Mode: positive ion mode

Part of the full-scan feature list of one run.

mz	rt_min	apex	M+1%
545.005	3.14	1.2e4	62
545.259	3.15	1.4e4	37
273.166	3.15	1.2e4	-
545.012	3.15	9.4e3	95
726.327	3.15	6.5e3	113
260.185	3.15	3.4e4	-
600.001	3.15	8.4e3	-
784.585	3.15	7.2e3	-
239.088	3.16	2.0e4	13
558.639	3.16	8.9e3	84
217.107	3.16	8.3e3	-
450.507	3.16	6.3e3	-
594.824	3.16	5.7e3	61
450.254	3.16	5.6e3	-
229.142	3.16	1.3e4	-
394.194	3.16	8.9e3	-
822.415	3.16	5.9e3	-
232.927	3.17	7.0e3	-
610.519	3.17	6.5e3	-
610.912	3.17	5.2e3	-
638.262	3.17	7.1e3	78
569.944	3.17	5.8e3	-
762.889	3.17	5.3e3	-
744.866	3.17	5.1e3	-
619.282	3.18	8.8e3	68
569.277	3.19	1.0e4	28
612.884	3.19	7.2e3	-
582.320	3.19	1.4e4	73
272.933	3.19	8.0e3	-
600.319	3.19	6.7e3	93
581.321	3.20	1.4e4	59
177.955	3.20	6.5e3	-
286.227	3.20	3.8e4	36
457.909	3.20	2.2e4	77
608.624	3.20	1.1e4	90
912.425	3.20	8.8e3	126
686.361	3.20	8.1e3	84
574.309	3.20	6.2e3	-
626.862	3.21	1.8e4	-
503.784	3.21	1.0e4	-
